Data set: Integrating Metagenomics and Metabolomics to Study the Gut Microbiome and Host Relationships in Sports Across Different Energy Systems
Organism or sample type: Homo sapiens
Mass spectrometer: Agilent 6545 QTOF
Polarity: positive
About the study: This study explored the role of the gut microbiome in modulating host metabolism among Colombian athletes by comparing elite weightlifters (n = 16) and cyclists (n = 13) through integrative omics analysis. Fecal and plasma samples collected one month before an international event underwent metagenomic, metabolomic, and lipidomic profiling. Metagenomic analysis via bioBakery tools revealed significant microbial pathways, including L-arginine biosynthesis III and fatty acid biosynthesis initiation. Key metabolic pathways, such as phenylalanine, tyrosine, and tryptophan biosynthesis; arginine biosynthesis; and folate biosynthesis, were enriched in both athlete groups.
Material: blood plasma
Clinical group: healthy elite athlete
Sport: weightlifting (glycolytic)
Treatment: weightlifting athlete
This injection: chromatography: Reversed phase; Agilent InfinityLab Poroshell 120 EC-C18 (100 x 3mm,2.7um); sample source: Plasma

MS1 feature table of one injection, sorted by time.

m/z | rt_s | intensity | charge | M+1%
751.552 | 931 | 1.7e3 | - | -
731.026 | 931 | 1.5e3 | - | -
391.343 | 932 | 6.2e3 | - | -
347.317 | 932 | 5.6e3 | - | -
538.423 | 932 | 5.0e3 | - | -
539.430 | 932 | 4.2e3 | - | -
262.253 | 932 | 3.2e3 | - | -
408.369 | 932 | 3.1e3 | - | -
352.339 | 932 | 2.1e3 | - | -
551.634 | 932 | 1.8e3 | - | -
816.703 | 932 | 1.7e3 | - | -
458.348 | 933 | 1.6e3 | - | -
475.379 | 933 | 1.6e3 | - | -
839.440 | 933 | 1.5e3 | - | -
468.421 | 934 | 5.2e3 | 1 | 39
431.388 | 934 | 2.9e3 | - | -
133.101 | 934 | 1.9e3 | - | -
550.630 | 935 | 3.9e3 | - | -
824.605 | 935 | 2.0e3 | - | -
838.679 | 935 | 1.9e3 | - | -
817.621 | 935 | 1.6e3 | - | -
417.373 | 935 | 1.6e3 | - | -
880.534 | 935 | 1.3e3 | - | -
405.374 | 936 | 4.1e3 | - | -
239.165 | 936 | 3.6e3 | - | -
720.573 | 936 | 2.3e3 | - | -
501.394 | 936 | 2.2e3 | - | -
230.248 | 936 | 1.5e3 | - | -
846.600 | 936 | 1.3e3 | - | -
355.070 | 937 | 6.7e3 | - | -
463.378 | 937 | 2.6e3 | - | -
898.461 | 937 | 1.5e3 | - | -
441.299 | 937 | 1.4e3 | - | -
797.588 | 938 | 6.4e3 | - | -
223.170 | 938 | 2.6e3 | - | -
848.593 | 938 | 1.6e3 | - | -
283.264 | 938 | 1.6e3 | - | -
504.415 | 938 | 1.5e3 | - | -
837.673 | 938 | 1.3e3 | - | -
860.501 | 939 | 6.2e3 | - | -
107.086 | 939 | 2.8e3 | - | -
721.559 | 939 | 1.7e3 | - | -
859.599 | 939 | 1.3e3 | - | -
741.580 | 939 | 1.3e3 | - | -
430.384 | 940 | 5.5e3 | - | -
805.602 | 940 | 2.2e3 | - | -
841.455 | 940 | 1.7e3 | - | -
860.550 | 940 | 1.6e3 | - | -
960.421 | 940 | 1.6e3 | - | -
774.667 | 940 | 1.3e3 | - | -
59.049 | 941 | 3.4e3 | - | -
391.356 | 941 | 2.8e3 | - | -
888.518 | 941 | 1.7e3 | - | -
512.417 | 941 | 1.6e3 | - | -
821.623 | 942 | 4.5e3 | - | -
746.655 | 942 | 1.8e3 | - | -
855.581 | 942 | 1.6e3 | - | -
716.522 | 942 | 1.3e3 | - | -
499.401 | 943 | 2.8e3 | - | -
608.465 | 943 | 2.5e3 | - | -
343.286 | 943 | 1.6e3 | - | -
757.676 | 943 | 1.6e3 | - | -
564.439 | 944 | 5.0e3 | 1 | 40
812.541 | 944 | 3.2e3 | - | -
862.498 | 944 | 3.1e3 | 1 | 75
793.653 | 944 | 1.7e3 | - | -
878.485 | 944 | 1.5e3 | - | -
774.658 | 945 | 1.8e3 | - | -
503.377 | 945 | 1.7e3 | - | -
184.087 | 946 | 5.3e3 | - | -
801.615 | 946 | 1.3e3 | - | -
753.561 | 947 | 2.6e3 | - | -
816.645 | 947 | 1.9e3 | - | -
700.572 | 947 | 1.7e3 | - | -
739.543 | 947 | 1.6e3 | - | -
905.482 | 947 | 1.5e3 | - | -
850.668 | 947 | 1.5e3 | - | -
861.501 | 948 | 3.9e3 | - | -
766.660 | 948 | 2.0e3 | - | -
803.495 | 948 | 1.8e3 | - | -
337.167 | 948 | 1.5e3 | - | -
507.345 | 949 | 2.5e3 | - | -
823.632 | 949 | 2.5e3 | - | -
722.554 | 949 | 2.1e3 | - | -
876.644 | 949 | 1.6e3 | - | -
104.107 | 949 | 1.5e3 | - | -
367.358 | 950 | 8.8e3 | - | -
379.285 | 950 | 8.0e3 | - | -
291.233 | 950 | 6.2e3 | - | -
405.374 | 950 | 6.1e3 | - | -
539.431 | 950 | 5.9e3 | - | -
815.695 | 950 | 3.6e3 | - | -
730.590 | 950 | 2.8e3 | - | -
719.538 | 950 | 1.5e3 | - | -
827.483 | 950 | 1.5e3 | - | -
899.497 | 951 | 2.0e3 | - | -
848.615 | 951 | 1.4e3 | - | -
772.619 | 952 | 8.1e3 | - | -
595.352 | 952 | 2.1e3 | - | -
776.612 | 952 | 1.4e3 | - | -
422.304 | 953 | 8.0e3 | - | -
391.358 | 953 | 5.2e3 | 1 | 41
69.070 | 953 | 3.1e3 | - | -
240.232 | 953 | 2.9e3 | - | -
121.029 | 953 | 2.0e3 | - | -
628.509 | 953 | 1.8e3 | - | -
429.407 | 953 | 1.6e3 | - | -
129.018 | 953 | 1.6e3 | - | -
672.533 | 953 | 1.5e3 | - | -
733.674 | 953 | 1.5e3 | - | -
304.333 | 953 | 1.5e3 | - | -
149.059 | 953 | 1.4e3 | - | -
754.617 | 953 | 1.3e3 | - | -
766.534 | 954 | 6.4e3 | - | -
463.379 | 954 | 4.6e3 | - | -
724.589 | 954 | 2.6e3 | - | -
755.570 | 954 | 2.6e3 | - | -
111.117 | 954 | 2.5e3 | - | -
822.484 | 954 | 2.3e3 | - | -
142.122 | 954 | 2.1e3 | - | -
721.559 | 954 | 1.9e3 | - | -
594.485 | 954 | 1.8e3 | - | -
790.663 | 954 | 1.6e3 | - | -
341.352 | 954 | 1.4e3 | - | -
844.526 | 955 | 7.5e3 | 1 | 59
354.194 | 955 | 7.1e3 | - | -
395.221 | 955 | 6.2e3 | - | -
835.662 | 955 | 4.2e3 | - | -
315.162 | 955 | 3.7e3 | - | -
540.437 | 955 | 2.7e3 | - | -
619.492 | 955 | 2.7e3 | - | -
730.578 | 955 | 2.5e3 | - | -
842.602 | 955 | 2.1e3 | - | -
846.637 | 955 | 2.0e3 | - | -
445.369 | 955 | 1.9e3 | - | -
817.633 | 955 | 1.9e3 | - | -
293.176 | 955 | 1.8e3 | - | -
149.133 | 955 | 1.6e3 | - | -
838.686 | 955 | 1.4e3 | - | -
896.615 | 955 | 1.4e3 | - | -
742.537 | 956 | 4.9e3 | - | -
303.304 | 956 | 3.3e3 | - | -
226.217 | 956 | 2.9e3 | - | -
135.117 | 956 | 2.4e3 | - | -
419.351 | 956 | 2.3e3 | - | -
803.610 | 956 | 2.1e3 | - | -
800.576 | 956 | 2.1e3 | - | -
340.393 | 956 | 1.7e3 | - | -
675.511 | 956 | 1.7e3 | - | -
714.590 | 956 | 1.4e3 | - | -
565.405 | 957 | 5.8e3 | 1 | 42
360.325 | 957 | 3.9e3 | - | -
128.107 | 957 | 3.9e3 | - | -
198.185 | 957 | 3.7e3 | - | -
268.264 | 957 | 3.3e3 | - | -
254.248 | 957 | 3.0e3 | - | -
114.091 | 957 | 2.8e3 | - | -
789.671 | 957 | 2.8e3 | - | -
170.154 | 957 | 2.7e3 | - | -
184.170 | 957 | 2.5e3 | - | -
156.138 | 957 | 2.4e3 | - | -
100.076 | 957 | 2.0e3 | - | -
423.306 | 957 | 1.9e3 | - | -
55.055 | 957 | 1.9e3 | - | -
791.626 | 957 | 1.7e3 | - | -
898.612 | 957 | 1.5e3 | - | -
282.279 | 958 | 2.4e3 | - | -
559.472 | 958 | 1.9e3 | - | -
850.613 | 958 | 1.7e3 | - | -
137.133 | 958 | 1.6e3 | - | -
520.409 | 958 | 1.6e3 | - | -
816.699 | 958 | 1.5e3 | - | -
881.537 | 958 | 1.5e3 | - | -
840.527 | 958 | 1.3e3 | - | -
184.087 | 959 | 5.0e3 | - | -
403.359 | 959 | 2.3e3 | - | -
81.070 | 959 | 2.2e3 | - | -
474.313 | 960 | 8.7e3 | - | -
557.458 | 960 | 8.4e3 | - | -
253.253 | 960 | 8.2e3 | - | -
109.101 | 960 | 7.6e3 | - | -
263.237 | 960 | 6.4e3 | - | -
579.404 | 960 | 5.9e3 | - | -
119.086 | 960 | 4.6e3 | - | -
133.101 | 960 | 4.2e3 | - | -
95.086 | 960 | 4.2e3 | - | -
97.101 | 960 | 4.0e3 | - | -
123.117 | 960 | 4.0e3 | - | -
541.448 | 960 | 3.1e3 | - | -
107.086 | 960 | 3.1e3 | - | -
549.452 | 960 | 3.1e3 | - | -
105.070 | 960 | 2.6e3 | - | -
736.575 | 960 | 2.5e3 | - | -
163.149 | 960 | 2.5e3 | - | -
799.636 | 960 | 2.5e3 | - | -
567.463 | 960 | 1.7e3 | - | -
864.501 | 960 | 1.6e3 | - | -
828.692 | 960 | 1.3e3 | - | -
299.259 | 961 | 8.4e3 | - | -
753.570 | 961 | 2.5e3 | - | -
732.682 | 961 | 2.2e3 | - | -
860.538 | 961 | 1.6e3 | - | -
540.448 | 961 | 1.5e3 | - | -
866.509 | 961 | 1.4e3 | - | -
612.558 | 962 | 4.3e3 | - | -
304.319 | 962 | 1.7e3 | - | -
825.516 | 962 | 1.7e3 | - | -
757.590 | 963 | 4.1e3 | - | -
537.413 | 963 | 3.3e3 | - | -
85.101 | 963 | 2.3e3 | - | -
805.501 | 963 | 1.8e3 | - | -
700.523 | 964 | 3.9e3 | - | -
748.608 | 964 | 2.1e3 | - | -
929.481 | 964 | 1.8e3 | - | -
336.327 | 964 | 1.6e3 | - | -
854.623 | 964 | 1.4e3 | - | -
614.600 | 965 | 4.1e3 | 1 | 54
920.467 | 965 | 1.9e3 | - | -
279.094 | 965 | 1.8e3 | - | -
817.655 | 965 | 1.4e3 | - | -
433.368 | 966 | 7.7e3 | 1 | 37
284.295 | 966 | 5.2e3 | - | -
415.358 | 966 | 5.2e3 | - | -
451.379 | 966 | 3.3e3 | - | -
283.264 | 966 | 2.4e3 | - | -
875.651 | 966 | 1.7e3 | - | -
850.617 | 966 | 1.6e3 | - | -
878.700 | 966 | 1.5e3 | - | -
503.376 | 966 | 1.4e3 | - | -
656.496 | 967 | 4.6e3 | - | -
447.346 | 967 | 4.1e3 | - | -
773.621 | 967 | 4.1e3 | - | -
477.394 | 967 | 3.9e3 | - | -
740.555 | 967 | 3.7e3 | - | -
517.388 | 967 | 3.3e3 | - | -
805.613 | 967 | 3.2e3 | - | -
533.458 | 967 | 3.2e3 | - | -
750.544 | 967 | 3.1e3 | - | -
149.046 | 967 | 2.5e3 | - | -
789.561 | 967 | 2.5e3 | - | -
848.650 | 967 | 2.2e3 | - | -
592.466 | 967 | 1.6e3 | - | -
824.555 | 968 | 8.7e3 | 1 | 52
848.552 | 968 | 8.6e3 | 1 | 53
856.585 | 968 | 7.6e3 | 1 | 52
791.578 | 968 | 7.2e3 | - | -
833.649 | 968 | 7.2e3 | - | -
778.537 | 968 | 7.0e3 | - | -
752.522 | 968 | 6.7e3 | 1 | 59
593.478 | 968 | 6.5e3 | - | -
819.609 | 968 | 6.5e3 | - | -
814.569 | 968 | 6.5e3 | 1 | 52
575.468 | 968 | 6.5e3 | - | -
467.374 | 968 | 5.8e3 | - | -
752.561 | 968 | 5.6e3 | - | -
754.583 | 968 | 5.0e3 | - | -
341.179 | 968 | 4.9e3 | - | -
858.600 | 968 | 4.8e3 | 1 | 58
822.597 | 968 | 4.3e3 | 1 | 55
420.320 | 968 | 3.7e3 | - | -
819.572 | 968 | 3.4e3 | - | -
493.389 | 968 | 3.1e3 | - | -
265.253 | 968 | 3.1e3 | - | -
860.615 | 968 | 3.0e3 | 1 | 70
1096.746 | 968 | 2.9e3 | - | -
773.652 | 968 | 2.9e3 | - | -
755.571 | 968 | 2.8e3 | - | -
778.577 | 968 | 2.8e3 | - | -
589.445 | 968 | 2.7e3 | - | -
831.631 | 968 | 2.4e3 | - | -
723.596 | 968 | 2.4e3 | - | -
844.623 | 968 | 2.4e3 | - | -
449.363 | 968 | 2.3e3 | - | -
824.613 | 968 | 2.3e3 | - | -
847.544 | 968 | 2.2e3 | - | -
743.537 | 968 | 2.2e3 | - | -
749.559 | 968 | 2.2e3 | - | -
840.586 | 968 | 2.1e3 | - | -
846.637 | 968 | 2.1e3 | - | -
738.543 | 968 | 2.1e3 | - | -
619.491 | 968 | 2.0e3 | - | -
408.369 | 968 | 2.0e3 | - | -
597.511 | 968 | 1.8e3 | - | -
431.351 | 968 | 1.7e3 | - | -
751.570 | 968 | 1.7e3 | - | -
616.464 | 968 | 1.6e3 | - | -
849.641 | 968 | 1.6e3 | - | -
122.053 | 968 | 1.5e3 | - | -
820.678 | 968 | 1.5e3 | - | -
816.626 | 969 | 5.1e3 | - | -
575.503 | 969 | 2.1e3 | - | -
293.175 | 969 | 2.1e3 | - | -
865.526 | 969 | 2.0e3 | - | -
848.609 | 969 | 2.0e3 | - | -
707.543 | 969 | 1.8e3 | - | -
520.510 | 969 | 1.6e3 | - | -
677.561 | 970 | 4.3e3 | 1 | 61
391.344 | 970 | 3.3e3 | - | -
824.635 | 970 | 2.6e3 | - | -
840.638 | 970 | 2.0e3 | - | -
612.471 | 971 | 4.8e3 | - | -
407.390 | 971 | 3.5e3 | - | -
423.385 | 971 | 2.8e3 | - | -
463.377 | 971 | 2.6e3 | - | -
598.490 | 971 | 1.8e3 | - | -
304.333 | 971 | 1.5e3 | - | -
270.334 | 971 | 1.3e3 | - | -
815.582 | 972 | 1.6e3 | - | -
535.398 | 973 | 6.4e3 | - | -
645.467 | 973 | 4.1e3 | - | -
741.560 | 973 | 2.2e3 | - | -
608.471 | 973 | 2.0e3 | - | -
758.314 | 973 | 1.5e3 | - | -
590.453 | 974 | 3.5e3 | - | -
119.086 | 974 | 2.3e3 | - | -
339.367 | 974 | 2.1e3 | - | -
77.039 | 974 | 1.9e3 | - | -
256.300 | 974 | 1.4e3 | - | -
127.148 | 974 | 1.4e3 | - | -
263.237 | 975 | 7.4e3 | - | -
568.443 | 975 | 6.5e3 | - | -
579.404 | 975 | 5.2e3 | - | -
541.448 | 975 | 3.5e3 | 1 | 44
207.174 | 975 | 2.4e3 | - | -
107.086 | 975 | 2.2e3 | - | -
743.614 | 975 | 2.1e3 | - | -
854.624 | 975 | 2.1e3 | - | -
623.454 | 976 | 8.1e3 | 2 | 94
766.535 | 976 | 7.3e3 | - | -
814.687 | 976 | 6.3e3 | - | -
800.614 | 976 | 3.4e3 | - | -
111.117 | 976 | 1.9e3 | - | -
628.377 | 976 | 1.6e3 | - | -
159.065 | 977 | 6.4e3 | - | -
666.641 | 977 | 4.9e3 | 1 | 52
775.603 | 977 | 3.7e3 | 1 | 48
520.423 | 977 | 3.3e3 | - | -
441.321 | 977 | 3.1e3 | - | -
816.643 | 977 | 2.1e3 | - | -
279.094 | 977 | 2.0e3 | - | -
838.669 | 977 | 1.8e3 | - | -
825.654 | 977 | 1.5e3 | - | -
658.522 | 977 | 1.4e3 | - | -
797.706 | 977 | 1.3e3 | - | -
477.395 | 978 | 6.1e3 | - | -
933.510 | 978 | 1.8e3 | - | -
177.113 | 978 | 1.8e3 | - | -
85.101 | 978 | 1.7e3 | - | -
567.463 | 978 | 1.6e3 | - | -
536.166 | 978 | 1.4e3 | - | -
309.280 | 979 | 3.5e3 | - | -
391.357 | 979 | 2.1e3 | - | -
539.432 | 979 | 2.1e3 | - | -
552.198 | 979 | 1.8e3 | - | -
816.702 | 979 | 1.7e3 | - | -
284.296 | 980 | 7.5e3 | - | -
576.471 | 980 | 2.5e3 | - | -
372.103 | 980 | 1.5e3 | - | -
642.631 | 981 | 5.3e3 | 1 | 35
570.914 | 981 | 2.8e3 | - | -
720.590 | 981 | 2.6e3 | - | -
776.574 | 981 | 2.2e3 | - | -
719.537 | 981 | 2.0e3 | - | -
832.696 | 981 | 1.8e3 | - | -
575.502 | 981 | 1.5e3 | - | -
197.190 | 982 | 6.6e3 | - | -
748.530 | 982 | 2.3e3 | - | -
828.664 | 982 | 1.4e3 | - | -
799.667 | 983 | 4.2e3 | - | -
774.656 | 983 | 2.6e3 | - | -
628.514 | 983 | 2.1e3 | - | -
610.185 | 983 | 2.1e3 | - | -
123.117 | 983 | 1.8e3 | - | -
503.377 | 983 | 1.7e3 | - | -
422.306 | 983 | 1.5e3 | - | -
429.090 | 983 | 1.4e3 | - | -
512.417 | 983 | 1.4e3 | - | -
480.391 | 984 | 6.6e3 | - | -
1096.796 | 984 | 3.6e3 | - | -
773.651 | 984 | 3.1e3 | - | -
548.901 | 984 | 2.7e3 | - | -
748.614 | 984 | 2.3e3 | - | -
753.587 | 984 | 2.1e3 | - | -
914.679 | 984 | 2.0e3 | - | -
181.159 | 984 | 1.8e3 | - | -
743.542 | 984 | 1.6e3 | - | -
921.472 | 984 | 1.6e3 | - | -
495.405 | 985 | 7.0e3 | - | -
742.623 | 985 | 3.1e3 | - | -
809.716 | 985 | 1.9e3 | - | -
816.694 | 985 | 1.8e3 | - | -
898.611 | 985 | 1.7e3 | - | -
850.252 | 986 | 3.7e3 | - | -
851.253 | 986 | 3.6e3 | 1 | 69
372.294 | 986 | 3.5e3 | - | -
754.574 | 986 | 2.4e3 | - | -
732.666 | 986 | 2.4e3 | - | -
279.093 | 986 | 1.6e3 | - | -
199.170 | 986 | 1.5e3 | - | -
1052.768 | 987 | 3.6e3 | - | -
